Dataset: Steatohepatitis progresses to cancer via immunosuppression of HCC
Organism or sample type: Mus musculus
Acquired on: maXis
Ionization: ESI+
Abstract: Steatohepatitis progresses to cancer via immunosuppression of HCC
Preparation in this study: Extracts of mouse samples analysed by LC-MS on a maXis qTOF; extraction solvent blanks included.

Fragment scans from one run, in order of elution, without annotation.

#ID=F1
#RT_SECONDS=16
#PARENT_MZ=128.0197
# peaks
#1 79.0299|5
#2 82.0121|13
#3 84.0831|4
#4 86.9946|12
#5 100.0239|7
#6 105.0009|10
#7 110.0107|18
#8 111.0092|7
#9 112.0069|5
#10 112.0857|3
#11 123.0137|4
#12 128.0208|100

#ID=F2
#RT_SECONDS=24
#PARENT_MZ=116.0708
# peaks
#1 98.0626|9
#2 116.0701|100

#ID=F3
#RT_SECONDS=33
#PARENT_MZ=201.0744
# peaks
#1 84.0800|67
#2 86.0594|43
#3 96.0466|50
#4 102.1117|47
#5 110.0183|37
#6 110.0614|47
#7 112.0780|47
#8 114.0573|40
#9 114.0771|52
#10 114.0967|50
#11 115.0706|45
#12 126.0580|40
#13 135.0774|50
#14 138.0567|100
#15 138.0902|57
#16 139.0441|65
#17 143.1296|63
#18 146.9481|57
#19 148.0751|40
#20 150.0661|67
#21 154.0999|68
#22 156.0834|47
#23 156.0982|43
#24 158.0837|37
#25 158.9699|42
#26 159.9377|55
#27 161.0476|83
#28 164.0332|85
#29 166.1262|63
#30 169.0703|55
#31 178.1242|80
#32 182.0459|38
#33 182.1161|43
#34 183.0565|38
#35 186.0717|52
#36 191.0992|40

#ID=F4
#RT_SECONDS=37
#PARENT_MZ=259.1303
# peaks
#1 85.0832|12
#2 86.0960|24
#3 114.0668|11
#4 125.0247|16
#5 128.0699|11
#6 128.1095|10
#7 133.0782|10
#8 142.0975|10
#9 147.0735|16
#10 150.0387|10
#11 156.0705|21
#12 159.0005|14
#13 160.9866|10
#14 173.1092|12
#15 175.0627|10
#16 177.0611|10
#17 181.0833|11
#18 182.1880|22
#19 187.1167|18
#20 189.0059|12
#21 189.1175|11
#22 196.0664|14
#23 196.0963|22
#24 203.0112|15
#25 205.0695|12
#26 212.1045|11
#27 213.0770|14
#28 213.1266|14
#29 229.0829|12
#30 237.0267|10
#31 240.0867|10
#32 241.0884|12
#33 241.1212|14
#34 243.1353|11
#35 250.0292|13
#36 259.1272|100

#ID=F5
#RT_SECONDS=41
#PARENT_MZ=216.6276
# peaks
#1 85.0298|67
#2 86.0988|58
#3 87.0362|35
#4 99.0923|30
#5 102.9731|30
#6 111.0432|34
#7 112.0872|28
#8 116.0705|62
#9 127.0872|39
#10 128.0916|53
#11 130.0861|43
#12 136.0357|39
#13 138.0820|33
#14 143.0596|35
#15 146.0791|28
#16 149.0094|40
#17 150.9723|29
#18 155.0825|42
#19 156.0815|39
#20 158.0889|29
#21 167.0542|38
#22 169.0621|48
#23 169.0919|49
#24 170.1356|29
#25 172.1357|36
#26 173.0877|47
#27 181.0593|60
#28 182.1173|29
#29 193.0608|38
#30 193.0813|36
#31 197.0966|54
#32 198.0724|42
#33 200.0939|64
#34 206.0996|35
#35 207.0470|29
#36 215.0886|100

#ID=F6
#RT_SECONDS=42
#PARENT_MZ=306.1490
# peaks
#1 83.0468|6
#2 95.0652|6
#3 95.0840|5
#4 121.0635|5
#5 121.0950|6
#6 124.0893|6
#7 125.0439|6
#8 127.0460|8
#9 130.0850|5
#10 132.0838|100
#11 133.0890|13
#12 142.0564|5
#13 145.0617|6
#14 159.0814|5
#15 166.0925|5
#16 170.0479|10
#17 172.0352|5
#18 173.0825|6
#19 181.0527|4
#20 186.0810|5
#21 187.0207|4
#22 187.0575|6
#23 189.0889|6
#24 196.0315|10
#25 205.0485|6
#26 216.0989|5
#27 261.1677|8
#28 263.0993|5
#29 270.0628|6
#30 281.0508|5
#31 288.1411|9
#32 289.0734|7
#33 289.1423|6
#34 290.1295|5
#35 304.1372|37
#36 306.1464|54

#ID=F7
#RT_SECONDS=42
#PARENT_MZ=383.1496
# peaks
#1 120.0749|14
#2 127.0406|14
#3 132.0735|21
#4 134.0602|16
#5 151.0790|17
#6 164.0698|18
#7 164.1093|34
#8 183.0637|18
#9 186.0738|21
#10 196.1345|19
#11 199.0370|14
#12 200.0931|49
#13 204.0952|16
#14 212.0734|17
#15 212.1283|14
#16 216.0871|25
#17 219.0696|16
#18 219.1355|42
#19 230.1381|27
#20 250.0878|16
#21 267.1050|14
#22 297.1443|43
#23 299.1084|62
#24 304.2044|16
#25 319.1407|14
#26 327.1618|31
#27 345.1019|16
#28 345.1643|86
#29 347.0759|16
#30 347.1243|51
#31 363.1784|46
#32 364.0939|14
#33 365.1392|77
#34 366.1415|27
#35 381.1863|86
#36 383.1474|100

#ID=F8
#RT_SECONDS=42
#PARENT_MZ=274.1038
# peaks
#1 111.0455|12
#2 112.0754|9
#3 112.0891|6
#4 114.0665|11
#5 115.0903|5
#6 116.0706|8
#7 125.0709|6
#8 130.0521|5
#9 135.0936|6
#10 138.0561|5
#11 140.9638|7
#12 150.9850|5
#13 159.0067|6
#14 168.1096|12
#15 169.0864|7
#16 173.0924|7
#17 184.1089|5
#18 186.0747|6
#19 191.0837|5
#20 201.0181|6
#21 209.0424|8
#22 209.2641|7
#23 211.0458|6
#24 212.1301|6
#25 214.0499|8
#26 214.1072|8
#27 239.1290|6
#28 240.1331|8
#29 255.0904|6
#30 256.0724|10
#31 257.1149|17
#32 258.1138|7
#33 258.1457|7
#34 265.1545|7
#35 272.1124|12
#36 274.1028|100

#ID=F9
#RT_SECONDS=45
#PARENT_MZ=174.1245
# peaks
#1 86.0592|8
#2 86.0971|13
#3 90.9438|12
#4 96.0454|10
#5 109.0628|8
#6 109.1028|8
#7 110.0770|13
#8 111.0470|11
#9 113.0241|9
#10 128.0151|8
#11 128.1057|13
#12 129.9977|9
#13 130.0487|11
#14 131.1016|11
#15 131.1194|10
#16 132.9604|11
#17 133.0980|10
#18 136.0420|15
#19 139.0743|11
#20 140.0697|13
#21 142.0114|10
#22 142.0818|9
#23 143.1194|6
#24 144.0762|7
#25 144.0914|12
#26 148.0004|10
#27 153.1017|13
#28 155.0833|10
#29 156.0876|9
#30 156.1212|18
#31 157.0568|8
#32 158.0641|11
#33 162.0269|17
#34 174.1255|100

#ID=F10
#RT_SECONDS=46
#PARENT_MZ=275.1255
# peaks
#1 84.0412|36
#2 84.0813|42
#3 86.0602|33
#4 86.0972|100
#5 112.0744|73
#6 127.0382|33
#7 140.0732|63
#8 156.0663|31
#9 156.1100|33
#10 158.0805|32
#11 161.0683|33
#12 163.0611|48
#13 166.1241|32
#14 173.0658|31
#15 175.1092|47
#16 183.1089|56
#17 185.0953|33
#18 187.0754|36
#19 189.1253|42
#20 193.1016|32
#21 197.0932|49
#22 205.0332|32
#23 209.0628|32
#24 211.9894|42
#25 215.1047|51
#26 216.0958|37
#27 228.0923|73
#28 231.1341|47
#29 239.1006|36
#30 255.0214|40
#31 256.1230|52
#32 257.1020|36
#33 258.0541|48
#34 258.1198|70
#35 259.0830|44
#36 273.1503|42

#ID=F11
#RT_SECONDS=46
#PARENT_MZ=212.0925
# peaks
#1 84.9585|25
#2 116.0723|10
#3 117.0491|8
#4 121.0861|11
#5 122.0679|21
#6 125.9847|23
#7 127.0403|10
#8 138.0733|8
#9 142.9433|15
#10 143.0579|8
#11 150.0539|8
#12 152.0739|10
#13 153.0620|11
#14 162.0070|8
#15 165.0498|11
#16 165.1005|8
#17 166.0836|16
#18 168.0993|8
#19 169.9944|16
#20 174.0970|13
#21 183.0561|11
#22 184.0596|12
#23 185.1212|9
#24 194.0832|25
#25 195.0574|10
#26 195.0820|23
#27 195.1198|18
#28 196.0575|8
#29 199.0536|14
#30 202.0677|11
#31 207.1202|9
#32 212.0887|100

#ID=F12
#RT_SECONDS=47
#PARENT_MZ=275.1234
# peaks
#1 85.0281|89
#2 93.0546|53
#3 98.0649|39
#4 112.0712|40
#5 112.1107|36
#6 113.0778|67
#7 117.9555|36
#8 118.0673|57
#9 123.0425|54
#10 125.0017|37
#11 129.1020|100
#12 131.0819|44
#13 132.1021|99
#14 134.9788|42
#15 144.1010|54
#16 151.0898|40
#17 152.0233|37
#18 152.0399|37
#19 157.0579|56
#20 157.1013|40
#21 158.1151|50
#22 159.0328|56
#23 168.1006|37
#24 171.1108|42
#25 171.1520|56
#26 175.1053|37
#27 178.1036|39
#28 203.0264|56
#29 207.1129|58
#30 220.0789|39
#31 227.1368|39
#32 234.1081|39
#33 253.1408|39
#34 256.1261|56
#35 258.1300|50
#36 275.1263|42

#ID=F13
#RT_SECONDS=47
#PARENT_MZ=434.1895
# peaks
#1 115.0405|5
#2 127.0896|4
#3 147.0766|5
#4 156.0659|4
#5 169.0941|9
#6 173.0940|7
#7 199.1179|4
#8 201.0800|8
#9 204.0879|5
#10 205.1140|3
#11 214.1237|4
#12 224.0714|4
#13 230.0772|3
#14 231.1419|4
#15 233.0964|4
#16 241.1831|4
#17 247.0485|4
#18 258.1238|4
#19 266.1030|4
#20 268.0977|5
#21 272.1436|6
#22 288.1347|4
#23 306.1351|6
#24 310.0856|4
#25 323.1571|4
#26 334.1026|6
#27 354.1681|5
#28 369.2500|4
#29 374.1625|5
#30 415.0370|5
#31 416.1851|5
#32 431.2138|4
#33 432.1400|6
#34 432.1823|8
#35 432.2101|12
#36 434.1893|100

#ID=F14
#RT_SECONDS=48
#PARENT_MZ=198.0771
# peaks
#1 78.8923|22
#2 85.0638|10
#3 87.0444|9
#4 95.0874|10
#5 112.9907|10
#6 114.0662|25
#7 122.0619|14
#8 125.0711|21
#9 130.0733|10
#10 132.9587|8
#11 133.0529|17
#12 139.0457|12
#13 150.9684|19
#14 153.0647|13
#15 153.1370|10
#16 155.9786|20
#17 161.0798|12
#18 167.1174|10
#19 173.9847|31
#20 180.1055|8
#21 181.0524|9
#22 181.1035|10
#23 181.1660|12
#24 192.9807|6
#25 193.0550|6
#26 198.0763|100

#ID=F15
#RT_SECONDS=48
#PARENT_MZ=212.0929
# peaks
#1 84.9579|100
#2 85.9486|20
#3 109.0747|16
#4 112.0869|23
#5 120.0841|20
#6 121.0643|15
#7 122.0729|23
#8 124.0611|17
#9 127.0456|47
#10 130.0676|17
#11 136.0764|17
#12 137.0688|19
#13 140.0747|21
#14 143.9970|21
#15 148.0433|25
#16 149.0645|24
#17 150.9678|29
#18 153.0693|30
#19 158.1320|23
#20 159.0254|18
#21 162.0062|35
#22 166.0342|30
#23 166.0632|16
#24 169.0999|20
#25 170.0814|17
#26 170.1017|29
#27 178.9219|20
#28 193.1024|40
#29 194.0887|16
#30 194.1205|17
#31 195.0236|20
#32 195.0793|56
#33 195.1170|17
#34 206.1031|26
#35 208.0491|44
#36 212.0920|84

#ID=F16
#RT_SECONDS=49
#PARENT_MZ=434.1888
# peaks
#1 96.0429|5
#2 112.0421|5
#3 114.0681|6
#4 127.0891|8
#5 144.0104|7
#6 160.0626|5
#7 166.0650|8
#8 166.0939|9
#9 167.0876|5
#10 201.0694|12
#11 204.0891|8
#12 208.0639|5
#13 225.0952|5
#14 229.0786|6
#15 231.1327|6
#16 232.1409|6
#17 239.1035|5
#18 240.1741|6
#19 246.0956|6
#20 249.0798|12
#21 254.1818|6
#22 266.0992|5
#23 276.0973|6
#24 313.1135|5
#25 334.1168|5
#26 387.2247|5
#27 398.1434|5
#28 406.0869|5
#29 409.1112|5
#30 417.1539|6
#31 418.1689|6
#32 431.1915|6
#33 432.1693|10
#34 432.2108|16
#35 432.2592|14
#36 434.1872|100

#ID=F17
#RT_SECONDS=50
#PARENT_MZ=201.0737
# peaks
#1 81.0321|12
#2 85.0768|11
#3 86.0961|11
#4 88.0205|9
#5 96.0636|14
#6 98.0581|26
#7 98.9745|13
#8 110.9533|12
#9 112.0760|9
#10 112.9897|11
#11 122.0608|19
#12 126.0546|11
#13 127.0434|18
#14 128.1075|15
#15 130.0650|12
#16 137.0575|15
#17 139.0388|20
#18 154.1203|12
#19 155.0846|20
#20 156.0246|11
#21 157.1334|8
#22 159.8848|16
#23 162.0563|9
#24 173.0929|21
#25 175.1181|8
#26 176.9831|8
#27 177.9808|17
#28 179.0733|16
#29 182.0440|9
#30 182.0764|9
#31 183.0664|22
#32 185.0777|11
#33 195.0109|11
#34 195.9881|9
#35 196.9724|15
#36 201.0747|100

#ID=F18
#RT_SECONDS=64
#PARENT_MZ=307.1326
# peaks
#1 83.0468|14
#2 84.0841|15
#3 109.1000|13
#4 127.1109|16
#5 128.0622|12
#6 132.0445|15
#7 132.0863|100
#8 137.0742|16
#9 140.0333|12
#10 154.0514|15
#11 174.9943|12
#12 175.0526|12
#13 181.0571|13
#14 186.0632|15
#15 188.0674|14
#16 201.0556|13
#17 201.0982|16
#18 213.0767|17
#19 213.1189|15
#20 216.0301|16
#21 219.9975|16
#22 222.0089|17
#23 246.0369|19
#24 254.8680|13
#25 260.1064|13
#26 262.0717|17
#27 263.2416|21
#28 263.9059|14
#29 272.1085|22
#30 273.0918|13
#31 287.1189|14
#32 288.1071|13
#33 290.1293|25
#34 291.1250|22
#35 305.1084|13
#36 305.2506|21

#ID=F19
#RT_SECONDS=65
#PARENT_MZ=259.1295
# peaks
#1 82.0650|8
#2 85.0302|11
#3 109.0995|11
#4 127.0521|23
#5 128.0708|9
#6 130.0871|13
#7 139.0396|11
#8 144.1003|8
#9 155.9763|8
#10 156.1054|11
#11 157.1322|8
#12 162.0254|9
#13 162.0625|9
#14 168.0799|11
#15 171.0430|10
#16 171.1076|10
#17 173.1246|10
#18 175.0858|9
#19 184.0694|10
#20 185.0731|8
#21 185.1315|9
#22 197.0910|11
#23 213.0415|8
#24 215.1369|12
#25 219.0869|8
#26 225.0893|9
#27 233.0466|8
#28 240.1340|12
#29 241.0685|9
#30 241.1208|8
#31 242.1496|19
#32 243.0793|8
#33 257.1318|24
#34 259.1320|100

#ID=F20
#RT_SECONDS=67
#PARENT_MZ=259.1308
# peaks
#1 83.0438|48
#2 86.0978|100
#3 96.0504|52
#4 123.1113|54
#5 127.0508|78
#6 131.0514|44
#7 134.0472|67
#8 134.0858|50
#9 135.0921|43
#10 135.1145|56
#11 147.0369|43
#12 165.0604|87
#13 168.0958|41
#14 178.1050|67
#15 184.1060|61
#16 185.0967|44
#17 189.0753|48
#18 197.1286|76
#19 198.1203|69
#20 199.1081|59
#21 201.1883|44
#22 205.0991|94
#23 210.0812|52
#24 213.0822|52
#25 213.1272|41
#26 214.0133|46
#27 214.0873|48
#28 225.1049|50
#29 238.0029|39
#30 241.1106|56
#31 241.1569|43
#32 243.1153|44
#33 243.1372|50
#34 244.0837|57
#35 257.2592|67

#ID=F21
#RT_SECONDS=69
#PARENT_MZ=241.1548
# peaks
#1 84.0800|3
#2 93.0406|2
#3 111.0463|3
#4 127.0539|3
#5 134.0495|2
#6 141.0368|2
#7 142.0284|2
#8 143.9963|2
#9 149.0718|3
#10 150.0525|2
#11 150.0703|2
#12 152.0775|3
#13 153.0851|3
#14 155.0494|2
#15 156.9744|2
#16 162.0596|3
#17 163.0782|2
#18 168.0773|2
#19 174.9926|3
#20 176.1274|2
#21 178.0495|5
#22 179.1542|2
#23 183.0302|2
#24 194.0523|2
#25 195.1193|3
#26 213.1627|2
#27 218.9808|4
#28 222.0740|2
#29 222.1323|2
#30 223.0326|2
#31 223.0480|2
#32 223.0858|2
#33 224.0537|4
#34 224.1012|2
#35 225.1265|2
#36 241.1575|100

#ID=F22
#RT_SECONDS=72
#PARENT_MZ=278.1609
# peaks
#1 84.0797|30
#2 95.0855|9
#3 97.1026|10
#4 107.0468|9
#5 121.0653|12
#6 130.0822|13
#7 132.0135|12
#8 136.0762|10
#9 139.0424|11
#10 147.1111|10
#11 154.0508|12
#12 157.0345|12
#13 160.0365|10
#14 163.0648|10
#15 165.0925|10
#16 171.0794|10
#17 174.0737|12
#18 174.1106|15
#19 176.0366|10
#20 176.0891|10
#21 180.0413|10
#22 204.0873|10
#23 211.2093|12
#24 214.0829|10
#25 216.1198|10
#26 217.1181|10
#27 225.1176|11
#28 234.1213|18
#29 235.0533|12
#30 249.0985|11
#31 249.1354|12
#32 250.2018|11
#33 261.0871|24
#34 261.1229|10
#35 262.0410|20
#36 278.1593|100

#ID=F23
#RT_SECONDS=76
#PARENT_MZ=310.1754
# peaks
#1 85.1010|23
#2 90.0527|22
#3 103.0795|36
#4 123.0064|28
#5 133.0289|25
#6 135.0799|29
#7 136.0256|35
#8 137.1353|36
#9 138.1487|26
#10 153.9082|33
#11 158.0856|25
#12 163.1553|26
#13 165.0526|26
#14 165.1438|25
#15 168.0336|27
#16 182.0910|38
#17 196.0564|25
#18 208.9500|25
#19 213.1212|29
#20 221.1314|29
#21 224.0228|25
#22 230.0972|30
#23 241.2126|37
#24 248.0801|40
#25 248.1300|25
#26 250.0870|34
#27 263.1201|24
#28 264.1249|31
#29 265.0692|25
#30 268.1337|27
#31 271.1491|27
#32 276.8699|23
#33 293.1395|25
#34 308.1180|29
#35 308.1868|38
#36 310.1725|100

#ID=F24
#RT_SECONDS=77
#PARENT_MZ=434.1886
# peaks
#1 86.0609|3
#2 126.0528|2
#3 135.0343|1
#4 137.0452|2
#5 162.0726|1
#6 169.0959|5
#7 173.0979|1
#8 182.0891|1
#9 193.0473|2
#10 201.0709|5
#11 202.0855|2
#12 227.0940|2
#13 231.1337|1
#14 232.1408|2
#15 235.0595|3
#16 237.1079|2
#17 242.1023|2
#18 245.0622|1
#19 257.1977|1
#20 272.1112|1
#21 272.1465|1
#22 306.1254|2
#23 323.1556|3
#24 344.1821|1
#25 345.0311|1
#26 345.1826|3
#27 358.3852|1
#28 374.1626|1
#29 392.1880|2
#30 400.1613|1
#31 414.1935|1
#32 416.1748|3
#33 424.2442|1
#34 431.2077|1
#35 432.2175|7
#36 434.1895|100

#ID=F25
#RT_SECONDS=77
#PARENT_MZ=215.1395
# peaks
#1 105.0675|10
#2 109.9883|7
#3 110.0729|6
#4 116.0747|9
#5 119.0792|10
#6 121.0664|8
#7 122.0984|9
#8 126.0306|8
#9 127.0861|10
#10 128.0898|10
#11 140.0685|14
#12 141.0556|10
#13 142.1086|11
#14 144.0683|7
#15 151.0475|9
#16 155.0860|19
#17 156.0134|10
#18 160.0996|7
#19 168.1156|12
#20 169.0421|8
#21 169.0907|6
#22 170.0970|7
#23 171.1526|6
#24 174.1120|8
#25 179.0323|6
#26 186.9366|8
#27 189.0679|7
#28 191.1236|6
#29 191.9721|15
#30 192.1241|8
#31 197.0970|8
#32 198.0759|10
#33 198.1194|7
#34 200.0139|11
#35 211.9883|7
#36 215.1374|100

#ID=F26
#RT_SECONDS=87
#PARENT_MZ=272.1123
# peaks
#1 83.0683|10
#2 87.0549|8
#3 112.0733|12
#4 126.0514|7
#5 127.0394|12
#6 128.0456|8
#7 128.0790|8
#8 136.9599|8
#9 140.0332|8
#10 140.0718|7
#11 146.0625|8
#12 150.0907|7
#13 158.0826|9
#14 159.0607|9
#15 162.0970|9
#16 169.0664|14
#17 173.1095|8
#18 181.0970|8
#19 183.0468|8
#20 183.0960|9
#21 184.0984|9
#22 194.0898|7
#23 199.1094|7
#24 208.1125|9
#25 214.1300|22
#26 216.9471|7
#27 217.0939|8
#28 225.1553|7
#29 226.0687|8
#30 245.0525|8
#31 250.0837|9
#32 253.1218|7
#33 255.0994|7
#34 263.0739|9
#35 265.1443|8
#36 272.1098|100

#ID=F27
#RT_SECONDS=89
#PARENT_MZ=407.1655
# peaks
#1 122.0602|5
#2 126.0939|3
#3 140.0723|6
#4 150.0567|4
#5 158.0810|42
#6 161.0898|4
#7 163.0624|16
#8 164.0864|3
#9 176.0919|9
#10 177.0858|3
#11 180.0741|3
#12 187.1064|4
#13 188.0555|3
#14 193.0542|3
#15 207.0806|4
#16 220.1200|4
#17 244.1214|3
#18 249.1266|3
#19 251.1190|5
#20 258.0661|3
#21 258.1012|3
#22 265.1206|3
#23 275.1053|3
#24 276.1078|46
#25 289.1387|7
#26 290.1447|3
#27 295.1042|3
#28 307.1505|4
#29 312.0797|3
#30 324.1473|3
#31 373.1575|3
#32 387.1974|3
#33 389.1646|5
#34 390.1849|3
#35 405.1886|5
#36 407.1666|100

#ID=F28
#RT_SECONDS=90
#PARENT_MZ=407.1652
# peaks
#1 110.0722|2
#2 122.0599|2
#3 126.0581|2
#4 132.1036|2
#5 140.0705|2
#6 147.0819|1
#7 158.0815|23
#8 163.0618|3
#9 173.0924|1
#10 176.0925|6
#11 177.0829|1
#12 180.0618|2
#13 189.1213|2
#14 200.0880|3
#15 221.0598|2
#16 224.0985|1
#17 236.1386|1
#18 258.0957|3
#19 275.0862|2
#20 276.1083|28
#21 277.1080|3
#22 289.1398|9
#23 290.1454|2
#24 295.1063|3
#25 324.1559|2
#26 339.2214|1
#27 354.1641|2
#28 372.1783|2
#29 388.1586|1
#30 389.1479|2
#31 390.1804|3
#32 392.1395|1
#33 403.1114|1
#34 405.1722|2
#35 405.2035|6
#36 407.1664|100

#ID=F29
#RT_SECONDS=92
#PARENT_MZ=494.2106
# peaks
#1 114.0532|1
#2 127.0882|2
#3 130.0869|2
#4 153.0409|2
#5 155.0820|2
#6 159.0599|4
#7 175.0538|2
#8 199.1081|13
#9 220.1186|2
#10 224.0752|2
#11 231.0798|10
#12 242.1027|3
#13 248.1038|2
#14 262.0923|1
#15 265.0709|2
#16 270.1852|4
#17 272.1104|10
#18 279.1291|2
#19 283.0932|1
#20 287.2111|1
#21 297.1925|3
#22 305.1489|2
#23 319.1815|1
#24 336.1570|2
#25 353.1721|3
#26 395.7425|2
#27 422.1940|3
#28 423.1902|2
#29 442.1792|2
#30 476.2103|2
#31 477.2311|1
#32 491.2757|1
#33 492.1648|2
#34 492.2064|2
#35 492.2400|2
#36 494.2104|100

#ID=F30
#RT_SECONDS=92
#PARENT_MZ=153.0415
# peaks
#1 92.0592|4
#2 93.0254|3
#3 109.0993|3
#4 110.0371|6
#5 125.0553|3
#6 125.9584|3
#7 131.9697|5
#8 132.1023|3
#9 135.0455|2
#10 136.0157|11
#11 136.0366|11
#12 136.0799|2
#13 137.0211|3
#14 137.1144|4
#15 141.1086|5
#16 144.0281|3
#17 153.0430|100

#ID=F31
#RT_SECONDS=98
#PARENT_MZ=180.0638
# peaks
#1 86.0965|10
#2 95.0577|5
#3 113.0417|4
#4 113.1067|6
#5 120.0812|6
#6 121.0686|6
#7 122.0948|4
#8 125.0723|5
#9 129.0692|6
#10 129.1031|4
#11 131.0525|4
#12 131.0674|4
#13 133.0686|4
#14 133.1031|5
#15 136.0471|5
#16 136.0751|4
#17 137.0939|5
#18 139.0507|9
#19 139.0834|6
#20 145.0694|5
#21 151.0833|6
#22 152.0174|4
#23 152.0420|4
#24 153.0805|5
#25 156.0723|5
#26 156.1151|5
#27 157.1139|4
#28 158.0922|8
#29 162.0568|4
#30 162.0721|3
#31 172.1205|5
#32 176.0095|4
#33 176.1147|6
#34 180.0671|100

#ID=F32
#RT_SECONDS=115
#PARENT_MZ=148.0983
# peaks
#1 79.0544|2
#2 84.0411|3
#3 98.0300|6
#4 104.0530|3
#5 105.0696|2
#6 108.0476|3
#7 113.0593|38
#8 113.0884|3
#9 113.9662|2
#10 115.0722|3
#11 117.0194|5
#12 119.0613|3
#13 121.9915|3
#14 126.0701|6
#15 127.0745|4
#16 127.1183|4
#17 130.0360|2
#18 130.0909|4
#19 131.0817|5
#20 140.0825|49
#21 141.0851|5
#22 142.0528|5
#23 142.0815|3
#24 146.0106|4
#25 148.0986|100

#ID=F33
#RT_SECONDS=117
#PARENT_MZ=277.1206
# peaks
#1 84.0443|34
#2 84.0820|50
#3 114.0618|33
#4 115.0719|34
#5 116.0714|83
#6 120.0793|35
#7 128.0671|38
#8 129.1009|35
#9 132.0509|30
#10 142.0868|34
#11 146.0588|40
#12 157.0748|31
#13 162.0205|39
#14 162.0623|28
#15 168.0816|95
#16 174.1051|46
#17 180.0515|35
#18 181.1326|30
#19 183.0987|30
#20 184.0745|36
#21 186.0878|100
#22 186.1128|28
#23 188.0728|54
#24 206.0982|28
#25 211.0883|30
#26 221.1008|36
#27 221.1740|28
#28 230.0840|58
#29 231.1171|81
#30 234.1178|28
#31 259.1054|38
#32 260.1075|70
#33 261.0868|40
#34 270.1382|32
#35 275.1440|30
#36 275.1680|49

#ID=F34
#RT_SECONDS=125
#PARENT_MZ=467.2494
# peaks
#1 84.0809|5
#2 114.0644|4
#3 116.0717|5
#4 120.0869|4
#5 163.0618|3
#6 166.0860|4
#7 170.0583|4
#8 185.0960|3
#9 188.0741|5
#10 191.1205|4
#11 208.0628|4
#12 231.0278|4
#13 235.1063|3
#14 249.1313|4
#15 263.1369|4
#16 265.1604|5
#17 275.1777|3
#18 279.1370|3
#19 295.1348|4
#20 299.1406|4
#21 329.1770|5
#22 339.1291|3
#23 362.2070|11
#24 363.2039|8
#25 423.2614|6
#26 428.1733|3
#27 430.1581|4
#28 432.1801|3
#29 450.1804|4
#30 451.1820|4
#31 464.1980|3
#32 464.2447|4
#33 465.1869|11
#34 465.2243|10
#35 465.2754|4
#36 467.2488|100

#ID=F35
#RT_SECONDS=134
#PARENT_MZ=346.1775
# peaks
#1 86.0961|20
#2 114.0673|15
#3 116.0728|17
#4 123.0438|16
#5 128.0719|15
#6 130.0643|15
#7 130.0916|9
#8 132.1020|14
#9 155.1163|17
#10 156.0779|25
#11 166.0706|9
#12 167.0940|12
#13 169.0981|12
#14 181.0650|10
#15 182.1308|11
#16 184.0928|11
#17 187.1130|11
#18 201.1258|25
#19 213.1029|11
#20 215.1010|11
#21 215.1387|11
#22 229.1550|18
#23 250.1073|19
#24 254.0811|21
#25 267.1340|17
#26 269.0764|10
#27 291.1331|14
#28 293.0253|11
#29 311.1028|31
#30 327.1265|11
#31 328.1622|16
#32 331.1355|16
#33 344.1208|16
#34 344.2075|33
#35 344.2491|14
#36 346.1728|100

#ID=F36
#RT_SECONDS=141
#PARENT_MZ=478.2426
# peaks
#1 86.0969|7
#2 110.0618|4
#3 128.0475|3
#4 146.0610|58
#5 147.0637|5
#6 174.0565|25
#7 192.0660|100
#8 193.0679|11
#9 222.0814|4
#10 229.1178|5
#11 247.1286|8
#12 251.1234|9
#13 344.1443|5
#14 459.2128|5
#15 461.2399|3
#16 475.1722|4
#17 475.2362|10
#18 476.2371|13
#19 478.2360|7

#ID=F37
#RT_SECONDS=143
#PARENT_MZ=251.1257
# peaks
#1 80.0509|9
#2 86.0965|13
#3 95.0501|8
#4 107.0492|24
#5 111.0772|8
#6 120.0809|9
#7 130.0837|11
#8 131.0501|9
#9 131.0804|12
#10 132.0804|11
#11 133.0252|8
#12 133.0965|10
#13 137.0600|11
#14 141.0674|9
#15 144.0812|12
#16 158.0465|10
#17 161.1316|8
#18 174.0554|24
#19 177.0618|12
#20 177.1262|8
#21 184.0109|9
#22 186.0847|10
#23 201.1034|9
#24 205.1047|13
#25 211.1404|10
#26 215.0860|9
#27 217.1052|9
#28 218.1303|10
#29 223.1383|17
#30 225.1243|10
#31 232.0997|22
#32 233.1172|14
#33 234.1485|10
#34 241.0522|13
#35 245.1463|10
#36 251.1284|100

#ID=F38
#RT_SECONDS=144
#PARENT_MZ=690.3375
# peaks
#1 116.0717|7
#2 164.0706|4
#3 182.0636|3
#4 212.0759|9
#5 213.1237|100
#6 214.1254|11
#7 230.0844|5
#8 248.0956|14
#9 283.1134|4
#10 301.1216|9
#11 311.1049|6
#12 329.1164|10
#13 330.1173|4
#14 347.1287|8
#15 394.1824|5
#16 424.1926|6
#17 442.2010|7
#18 460.2097|4
#19 478.2202|5
#20 528.2919|3
#21 636.3098|10
#22 654.3138|3
#23 672.3220|15
#24 673.3328|11
#25 688.3459|11
#26 690.3370|64

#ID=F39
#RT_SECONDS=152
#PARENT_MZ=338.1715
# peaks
#1 84.0812|4
#2 86.0947|7
#3 114.0662|6
#4 123.0463|5
#5 129.1040|5
#6 132.0846|5
#7 134.0992|5
#8 135.0840|5
#9 149.1100|16
#10 150.0889|7
#11 160.0910|4
#12 178.0905|5
#13 187.0722|5
#14 191.1197|100
#15 192.1249|7
#16 208.0464|7
#17 211.0746|4
#18 212.1423|11
#19 226.1590|5
#20 233.1289|6
#21 236.1391|5
#22 254.1495|15
#23 255.1552|8
#24 273.0781|5
#25 273.1544|5
#26 278.1469|23
#27 279.1488|5
#28 292.1555|5
#29 296.1598|39
#30 297.1600|8
#31 319.1800|4
#32 321.1442|6
#33 336.1495|10
#34 336.1853|8
#35 336.2284|5
#36 338.1707|28

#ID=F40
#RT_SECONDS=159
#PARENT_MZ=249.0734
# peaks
#1 86.0960|7
#2 101.0189|7
#3 107.0615|7
#4 114.0697|8
#5 119.0683|7
#6 126.0689|8
#7 127.1228|7
#8 129.1031|12
#9 132.1057|6
#10 137.0790|7
#11 141.0613|7
#12 145.0181|7
#13 151.0798|6
#14 157.0556|9
#15 159.1234|7
#16 167.0994|7
#17 172.9832|10
#18 181.1154|8
#19 185.0912|9
#20 188.0708|10
#21 189.1359|9
#22 195.1411|23
#23 207.1268|6
#24 213.0995|8
#25 213.1465|22
#26 214.1492|7
#27 225.0966|8
#28 226.0808|7
#29 228.1387|9
#30 231.1323|8
#31 232.1356|17
#32 232.8104|8
#33 237.0661|8
#34 238.1402|6
#35 240.1282|8
#36 249.0714|100
